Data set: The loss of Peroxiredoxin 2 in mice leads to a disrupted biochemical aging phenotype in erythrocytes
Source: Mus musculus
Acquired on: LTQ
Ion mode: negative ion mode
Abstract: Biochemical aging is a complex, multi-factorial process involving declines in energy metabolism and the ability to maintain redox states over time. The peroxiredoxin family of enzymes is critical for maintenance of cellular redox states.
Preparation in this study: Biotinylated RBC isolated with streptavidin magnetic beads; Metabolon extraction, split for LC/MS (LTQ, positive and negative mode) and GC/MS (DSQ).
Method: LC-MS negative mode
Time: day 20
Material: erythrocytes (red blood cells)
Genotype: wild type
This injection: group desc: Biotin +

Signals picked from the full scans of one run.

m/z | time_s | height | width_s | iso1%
295.2 | 75 | 9.9e2 | 6 | -
293.1 | 75 | 1.6e3 | 2 | -
309.1 | 75 | 1.3e3 | 3 | -
326.2 | 76 | 3.7e3 | 4 | -
235.0 | 76 | 1.8e3 | 3 | -
246.7 | 76 | 1.6e3 | 2 | -
120.3 | 76 | 5.1e3 | 16 | -
566.3 | 76 | 1.1e3 | 3 | -
532.9 | 77 | 1.3e3 | 3 | -
226.2 | 77 | 9.5e2 | 7 | -
748.1 | 78 | 2.1e3 | 3 | 31
360.1 | 78 | 1.1e3 | 2 | -
251.2 | 78 | 9.4e2 | 4 | -
266.3 | 78 | 1.1e3 | 2 | -
247.0 | 78 | 1.0e3 | 3 | -
696.4 | 78 | 9.9e2 | 1 | -
272.9 | 79 | 9.5e2 | 2 | -
993.6 | 79 | 4.2e3 | 1 | -
246.2 | 79 | 2.3e3 | 5 | -
683.8 | 79 | 2.1e3 | 2 | 13
757.3 | 79 | 1.1e3 | 4 | -
274.2 | 80 | 6.5e3 | 2 | -
699.3 | 80 | 2.1e3 | 2 | -
316.5 | 80 | 1.4e3 | 8 | -
697.8 | 80 | 1.2e3 | 2 | -
761.3 | 80 | 1.0e3 | 2 | -
694.2 | 80 | 9.9e2 | 3 | -
745.2 | 80 | 9.8e2 | 2 | 49
350.1 | 81 | 1.3e3 | 2 | -
682.3 | 81 | 1.3e3 | 3 | -
327.2 | 81 | 9.9e2 | 9 | -
206.1 | 81 | 9.6e2 | 11 | -
224.2 | 82 | 2.2e3 | 3 | -
330.4 | 82 | 1.6e3 | 8 | -
664.1 | 82 | 4.4e3 | 2 | 27
328.2 | 83 | 2.9e3 | 4 | -
243.1 | 83 | 2.5e3 | 4 | -
222.9 | 83 | 4.7e3 | 2 | -
466.0 | 83 | 3.5e3 | 1 | 16
286.3 | 83 | 1.1e3 | 3 | -
402.4 | 84 | 3.3e3 | 2 | 25
437.0 | 84 | 1.1e3 | 4 | -
302.1 | 84 | 1.0e3 | 3 | -
194.2 | 84 | 9.0e3 | 2 | -
166.1 | 84 | 6.2e3 | 3 | -
267.1 | 84 | 4.4e3 | 3 | 29
217.0 | 84 | 3.0e3 | 3 | -
670.1 | 84 | 2.3e3 | 2 | 38
222.3 | 84 | 2.2e3 | 5 | -
289.2 | 84 | 1.7e3 | 3 | -
313.1 | 84 | 1.6e3 | 3 | -
305.2 | 84 | 1.3e3 | 2 | -
351.5 | 84 | 1.3e3 | 3 | -
375.2 | 84 | 1.1e3 | 2 | -
332.0 | 84 | 1.1e3 | 2 | -
314.4 | 84 | 1.0e3 | 3 | -
130.2 | 85 | 7.7e3 | 2 | -
193.1 | 85 | 1.8e3 | 5 | -
252.5 | 85 | 1.6e3 | 6 | -
192.2 | 85 | 1.2e3 | 7 | -
264.3 | 85 | 1.1e3 | 3 | -
338.3 | 85 | 1.0e3 | 8 | 33
407.0 | 85 | 6.6e3 | 1 | 18
459.0 | 86 | 1.5e3 | 2 | -
420.3 | 86 | 1.1e3 | 2 | -
270.2 | 86 | 1.5e3 | 3 | -
247.0 | 86 | 1.3e3 | 8 | -
286.0 | 86 | 1.1e3 | 4 | -
377.0 | 87 | 7.1e3 | 2 | 34
224.1 | 88 | 8.0e3 | 2 | 24
330.0 | 88 | 1.8e3 | 3 | -
285.5 | 88 | 1.5e3 | 1 | -
329.2 | 89 | 1.1e3 | 12 | -
246.8 | 90 | 1.3e3 | 6 | -
216.1 | 90 | 1.2e3 | 5 | -
202.2 | 90 | 1.1e3 | 8 | -
244.9 | 90 | 3.3e3 | 4 | -
378.2 | 90 | 2.2e3 | 2 | -
228.3 | 91 | 2.8e3 | 6 | -
316.6 | 91 | 1.4e3 | 8 | -
302.1 | 91 | 3.9e3 | 2 | 29
182.2 | 91 | 3.5e3 | 7 | -
226.6 | 91 | 1.2e3 | 4 | -
267.1 | 92 | 8.0e3 | 3 | 20
237.1 | 92 | 2.0e3 | 2 | -
242.2 | 92 | 1.6e3 | 2 | -
350.9 | 92 | 1.0e3 | 4 | -
363.1 | 92 | 5.5e3 | 2 | 37
378.1 | 92 | 3.8e3 | 1 | 22
320.6 | 92 | 1.0e3 | 6 | -
244.2 | 93 | 1.1e3 | 10 | -
259.2 | 93 | 3.6e3 | 2 | 20
355.1 | 93 | 1.8e3 | 3 | -
246.3 | 94 | 2.1e3 | 3 | -
240.1 | 94 | 1.2e3 | 3 | -
252.3 | 94 | 1.2e3 | 5 | -
352.2 | 94 | 1.0e3 | 3 | -
353.2 | 94 | 1.5e3 | 2 | -
344.4 | 94 | 1.1e3 | 8 | -
212.1 | 95 | 2.2e3 | 44 | -
286.7 | 95 | 1.1e3 | 7 | -
245.9 | 96 | 1.1e3 | 2 | -
468.9 | 96 | 1.2e3 | 2 | 31
311.3 | 97 | 1.1e3 | 2 | -
204.4 | 97 | 1.5e3 | 6 | -
420.2 | 98 | 2.4e3 | 3 | 33
529.9 | 98 | 1.9e3 | 4 | -
412.2 | 98 | 1.0e3 | 5 | -
245.9 | 98 | 1.1e3 | 2 | -
264.1 | 99 | 1.4e3 | 5 | -
236.1 | 100 | 3.0e3 | 2 | -
316.6 | 100 | 1.4e3 | 19 | -
226.1 | 100 | 9.6e2 | 20 | -
190.2 | 100 | 3.5e3 | 3 | -
398.2 | 101 | 3.5e3 | 2 | 21
228.1 | 101 | 3.0e3 | 3 | -
662.1 | 101 | 1.5e3 | 2 | 53
380.9 | 101 | 1.5e3 | 2 | 22
238.4 | 101 | 1.2e3 | 4 | -
328.0 | 101 | 1.1e3 | 2 | -
250.3 | 102 | 1.2e3 | 13 | -
497.9 | 102 | 1.1e3 | 2 | -
251.1 | 102 | 2.5e3 | 4 | -
266.5 | 102 | 1.1e3 | 7 | -
160.3 | 103 | 2.2e3 | 6 | -
443.0 | 103 | 2.2e3 | 3 | 28
383.1 | 103 | 2.1e3 | 2 | 22
246.8 | 103 | 1.5e3 | 5 | -
204.1 | 104 | 1.1e3 | 6 | -
662.1 | 104 | 2.0e3 | 2 | 39
513.0 | 104 | 1.1e3 | 2 | -
242.1 | 105 | 1.4e3 | 2 | -
328.3 | 105 | 1.3e3 | 9 | -
261.1 | 105 | 1.8e3 | 5 | -
257.2 | 105 | 1.4e3 | 4 | -
312.3 | 106 | 9.7e2 | 10 | -
372.8 | 106 | 9.6e2 | 4 | -
350.5 | 106 | 1.0e3 | 17 | -
220.3 | 106 | 9.7e2 | 11 | -
206.2 | 107 | 9.5e2 | 11 | -
300.9 | 108 | 1.2e3 | 5 | -
373.4 | 108 | 9.5e2 | 3 | -
434.2 | 109 | 3.3e3 | 3 | -
456.9 | 109 | 1.0e3 | 3 | -
340.2 | 109 | 1.0e3 | 5 | -
120.4 | 109 | 2.6e3 | 5 | -
192.2 | 110 | 1.2e3 | 6 | -
341.2 | 111 | 2.2e3 | 2 | 28
246.5 | 111 | 1.5e3 | 6 | -
251.0 | 111 | 1.1e3 | 3 | -
193.1 | 111 | 5.1e3 | 2 | -
194.1 | 111 | 1.3e3 | 15 | -
328.8 | 111 | 1.1e3 | 17 | -
387.1 | 111 | 9.6e2 | 4 | -
570.2 | 112 | 1.5e3 | 4 | -
156.2 | 112 | 1.2e3 | 9 | -
306.2 | 112 | 9.8e2 | 19 | -
443.0 | 113 | 1.5e3 | 2 | 34
217.1 | 113 | 3.1e3 | 4 | -
239.2 | 113 | 2.7e3 | 3 | -
232.1 | 113 | 2.2e3 | 3 | -
359.0 | 113 | 1.9e3 | 2 | 17
222.2 | 113 | 1.6e3 | 2 | -
272.1 | 113 | 1.5e3 | 3 | -
273.1 | 113 | 1.3e3 | 2 | -
208.1 | 113 | 1.2e3 | 12 | -
327.2 | 113 | 9.5e2 | 5 | -
233.1 | 114 | 7.1e3 | 2 | -
367.2 | 114 | 6.0e3 | 2 | 22
256.2 | 114 | 4.0e3 | 5 | -
268.0 | 114 | 2.5e3 | 2 | -
562.0 | 114 | 2.4e3 | 4 | 32
176.2 | 114 | 1.9e3 | 3 | -
257.1 | 114 | 1.4e3 | 8 | -
383.2 | 114 | 1.2e3 | 2 | -
450.9 | 114 | 1.1e3 | 4 | 27
385.2 | 114 | 1.1e3 | 2 | -
224.1 | 114 | 1.0e3 | 2 | -
170.2 | 114 | 3.2e3 | 3 | -
528.9 | 115 | 4.3e3 | 2 | 24
443.1 | 116 | 2.0e3 | 3 | -
295.2 | 116 | 4.0e3 | 2 | 18
223.1 | 116 | 2.8e3 | 3 | -
377.1 | 116 | 2.3e3 | 2 | -
392.2 | 116 | 1.2e3 | 2 | 20
221.1 | 117 | 1.8e3 | 3 | -
220.3 | 117 | 1.2e3 | 5 | -
266.2 | 117 | 9.6e2 | 7 | -
178.1 | 119 | 8.5e3 | 2 | -
528.8 | 119 | 5.0e3 | 2 | 28
250.7 | 119 | 1.8e3 | 4 | -
267.2 | 119 | 1.3e3 | 6 | -
264.2 | 119 | 1.0e3 | 3 | -
246.1 | 119 | 1.5e3 | 13 | -
636.3 | 119 | 9.6e2 | 3 | 41
193.1 | 120 | 1.6e3 | 3 | -
297.3 | 121 | 1.9e3 | 6 | -
250.3 | 121 | 1.2e3 | 6 | -
132.2 | 121 | 3.2e3 | 6 | -
246.9 | 121 | 1.5e3 | 6 | -
444.2 | 122 | 2.1e3 | 2 | -
287.0 | 122 | 9.6e2 | 7 | -
228.3 | 123 | 2.8e3 | 10 | -
312.3 | 123 | 1.2e3 | 9 | -
244.7 | 124 | 2.2e3 | 7 | -
427.1 | 124 | 2.3e3 | 2 | 28
445.2 | 124 | 9.9e2 | 3 | -
443.1 | 125 | 8.4e3 | 2 | -
465.1 | 125 | 1.3e3 | 4 | 24
226.2 | 125 | 9.3e2 | 8 | -
138.1 | 125 | 5.0e3 | 3 | -
244.9 | 126 | 1.6e3 | 5 | -
250.6 | 126 | 1.6e3 | 6 | -
261.1 | 126 | 1.3e3 | 6 | -
222.0 | 127 | 3.0e3 | 5 | -
156.2 | 127 | 1.5e3 | 13 | -
328.5 | 127 | 1.3e3 | 6 | -
313.7 | 127 | 1.0e3 | 5 | -
330.5 | 128 | 9.4e2 | 10 | -
251.3 | 128 | 1.3e3 | 3 | -
439.3 | 129 | 7.1e3 | 4 | 26
627.8 | 129 | 5.5e3 | 1 | 19
291.9 | 129 | 4.6e3 | 4 | -
252.6 | 129 | 2.1e3 | 4 | -
478.5 | 129 | 1.9e3 | 2 | -
244.1 | 129 | 1.6e3 | 2 | -
648.7 | 129 | 1.2e3 | 4 | 67
300.1 | 129 | 1.1e3 | 3 | -
218.3 | 129 | 1.1e3 | 4 | -
241.1 | 129 | 6.1e3 | 2 | 19
415.3 | 129 | 5.8e3 | 3 | -
623.8 | 129 | 4.5e3 | 4 | -
225.3 | 129 | 4.3e3 | 2 | -
834.6 | 129 | 4.1e3 | 2 | 35
477.9 | 129 | 3.5e3 | 3 | -
452.7 | 129 | 1.9e3 | 3 | -
462.4 | 129 | 1.3e3 | 3 | -
280.3 | 129 | 1.0e3 | 3 | -
622.2 | 129 | 1.0e3 | 3 | -
269.3 | 130 | 8.2e3 | 3 | 21
290.9 | 130 | 1.0e3 | 3 | -
268.3 | 130 | 1.0e3 | 6 | -
250.3 | 130 | 9.5e2 | 2 | -
339.1 | 130 | 4.3e3 | 2 | 20
646.9 | 130 | 2.4e3 | 3 | -
438.2 | 131 | 1.5e3 | 3 | -
198.4 | 131 | 1.2e3 | 5 | -
267.1 | 131 | 1.1e3 | 2 | -
299.3 | 131 | 9.3e2 | 8 | -
293.0 | 131 | 1.3e3 | 4 | -
246.4 | 131 | 1.9e3 | 7 | -
417.2 | 133 | 2.3e3 | 2 | -
418.2 | 133 | 1.3e3 | 4 | -
785.5 | 133 | 1.2e3 | 2 | -
328.2 | 133 | 1.2e3 | 6 | -
381.1 | 134 | 1.2e3 | 2 | 37
216.2 | 134 | 1.0e3 | 6 | -
192.2 | 134 | 2.1e3 | 4 | -
266.9 | 134 | 1.7e3 | 18 | -
333.6 | 134 | 1.2e3 | 9 | -
250.2 | 135 | 1.2e3 | 5 | -
784.2 | 135 | 2.5e3 | 2 | -
363.1 | 135 | 9.9e2 | 4 | -
191.1 | 136 | 3.7e3 | 2 | -
312.3 | 136 | 9.7e2 | 3 | -
120.4 | 136 | 3.3e3 | 15 | -
246.7 | 137 | 1.8e3 | 5 | -
251.0 | 137 | 1.4e3 | 7 | -
244.4 | 137 | 2.1e3 | 2 | -
374.7 | 137 | 1.0e3 | 3 | -
417.4 | 138 | 1.4e3 | 3 | -
160.2 | 138 | 1.3e3 | 22 | -
264.3 | 138 | 1.1e3 | 7 | -
417.1 | 138 | 2.3e3 | 4 | -
418.3 | 138 | 1.1e3 | 3 | -
144.3 | 140 | 3.7e3 | 22 | -
226.3 | 140 | 9.8e2 | 2 | -
391.0 | 140 | 2.6e3 | 2 | 38
330.4 | 140 | 1.2e3 | 9 | 36
204.1 | 140 | 9.8e2 | 11 | -
316.6 | 141 | 1.7e3 | 22 | -
350.6 | 141 | 9.7e2 | 6 | -
383.2 | 142 | 4.9e3 | 2 | 12
182.2 | 142 | 2.5e3 | 13 | -
156.3 | 142 | 2.1e3 | 6 | -
476.1 | 143 | 1.1e3 | 3 | -
312.2 | 143 | 1.1e3 | 5 | -
364.2 | 143 | 1.3e3 | 6 | -
372.4 | 143 | 1.1e3 | 2 | -
295.3 | 144 | 1.1e3 | 7 | -
484.9 | 145 | 1.4e3 | 2 | 43
194.1 | 145 | 1.2e3 | 14 | -
312.6 | 145 | 1.5e3 | 7 | -
228.2 | 146 | 2.4e3 | 17 | -
372.8 | 146 | 1.5e3 | 2 | -
350.5 | 146 | 1.1e3 | 2 | -
246.2 | 146 | 1.9e3 | 20 | -
206.2 | 147 | 2.9e3 | 2 | -
210.1 | 147 | 2.0e3 | 2 | -
238.1 | 147 | 2.8e3 | 3 | -
202.2 | 147 | 9.8e2 | 6 | -
558.2 | 148 | 1.8e3 | 5 | -
220.2 | 148 | 1.1e3 | 16 | -
603.9 | 148 | 9.9e2 | 2 | 40
558.8 | 148 | 1.1e4 | 3 | 25
279.2 | 148 | 5.0e3 | 3 | -
560.9 | 148 | 3.9e3 | 3 | 35
686.5 | 148 | 9.3e2 | 3 | 41
417.2 | 149 | 2.6e3 | 4 | -
280.2 | 149 | 2.3e3 | 3 | -
250.4 | 149 | 2.2e3 | 3 | -
580.9 | 149 | 1.8e3 | 3 | 38
272.2 | 149 | 1.6e3 | 6 | -
418.5 | 149 | 1.2e3 | 7 | 41
244.8 | 149 | 2.4e3 | 16 | -
417.3 | 149 | 1.7e3 | 4 | -
275.0 | 149 | 1.0e3 | 7 | -
126.2 | 150 | 9.9e3 | 2 | -
328.6 | 150 | 1.4e3 | 10 | -
338.1 | 150 | 9.4e2 | 6 | -
156.4 | 150 | 1.7e3 | 7 | -
334.7 | 150 | 1.5e3 | 5 | 36
329.0 | 150 | 1.2e3 | 13 | -
326.9 | 150 | 9.9e2 | 3 | -
110.2 | 150 | 9.4e2 | 4 | -
427.3 | 152 | 4.6e3 | 2 | 35
270.2 | 152 | 1.4e3 | 6 | -
333.6 | 152 | 1.2e3 | 20 | -
148.2 | 153 | 3.3e3 | 3 | -
250.8 | 153 | 2.9e3 | 7 | -
216.1 | 153 | 1.6e3 | 4 | -
258.9 | 153 | 1.4e3 | 2 | -
330.4 | 153 | 1.1e3 | 5 | -
248.4 | 153 | 1.0e3 | 4 | -
617.4 | 153 | 1.0e3 | 2 | 61
286.9 | 153 | 1.0e3 | 3 | -
194.4 | 154 | 1.8e3 | 3 | -
328.2 | 154 | 1.2e3 | 2 | -
144.4 | 154 | 3.3e3 | 6 | -
242.4 | 155 | 1.5e3 | 4 | -
418.2 | 156 | 1.4e3 | 3 | -
350.0 | 156 | 1.1e3 | 3 | -
286.4 | 156 | 1.1e3 | 6 | 28
240.1 | 157 | 1.5e3 | 4 | -
311.3 | 158 | 1.1e3 | 3 | -
574.1 | 158 | 1.1e3 | 3 | -
389.2 | 158 | 4.0e3 | 2 | 20
194.2 | 159 | 2.5e3 | 3 | -
334.7 | 159 | 2.4e3 | 7 | -
328.3 | 159 | 1.3e3 | 12 | -
312.9 | 160 | 1.5e3 | 3 | -
286.8 | 160 | 3.5e3 | 2 | -
225.1 | 160 | 2.4e3 | 4 | -
267.0 | 161 | 1.5e3 | 10 | -
228.8 | 161 | 7.1e3 | 33 | -
246.4 | 161 | 1.7e3 | 11 | -
238.2 | 161 | 1.1e3 | 3 | -
471.3 | 161 | 4.1e3 | 2 | 19
250.2 | 161 | 1.6e3 | 3 | -
418.5 | 161 | 1.2e3 | 7 | -
417.2 | 162 | 1.5e3 | 3 | -
356.5 | 162 | 1.1e3 | 7 | 32
434.6 | 162 | 9.3e2 | 8 | -
187.1 | 163 | 5.6e3 | 2 | -
160.3 | 163 | 1.5e3 | 3 | -
461.3 | 163 | 9.6e2 | 4 | -
312.5 | 163 | 1.6e3 | 12 | -
194.2 | 164 | 1.6e3 | 10 | -
367.1 | 164 | 1.4e3 | 6 | -
259.9 | 164 | 9.4e2 | 3 | -
360.1 | 164 | 1.6e3 | 4 | -
265.0 | 165 | 1.3e3 | 3 | -
238.1 | 165 | 4.6e3 | 2 | -
203.0 | 165 | 3.0e3 | 7 | -
328.8 | 165 | 1.3e3 | 7 | -
272.2 | 165 | 1.2e3 | 4 | -
313.1 | 165 | 1.1e3 | 3 | -
244.3 | 166 | 1.7e3 | 4 | -
295.2 | 166 | 1.1e3 | 7 | -
226.2 | 166 | 1.0e3 | 17 | -
228.2 | 166 | 2.2e3 | 5 | -
460.1 | 166 | 1.9e3 | 4 | 28
350.5 | 166 | 1.5e3 | 11 | -
242.3 | 166 | 1.0e3 | 4 | -
418.2 | 166 | 9.4e2 | 6 | -
178.1 | 167 | 1.3e4 | 2 | -
177.1 | 167 | 3.6e3 | 5 | -
334.6 | 167 | 2.2e3 | 9 | -
191.1 | 168 | 4.2e3 | 2 | 22
250.7 | 168 | 3.3e3 | 17 | -
156.2 | 168 | 1.0e3 | 12 | -
258.4 | 168 | 1.0e3 | 2 | -
264.4 | 168 | 1.1e3 | 4 | -
273.1 | 168 | 1.1e3 | 5 | -
330.3 | 168 | 1.1e3 | 12 | -
417.0 | 168 | 1.0e3 | 6 | -
413.3 | 169 | 5.2e3 | 2 | 27
515.3 | 169 | 3.2e3 | 2 | 45
435.1 | 169 | 1.5e3 | 3 | -
266.7 | 169 | 1.5e3 | 9 | -
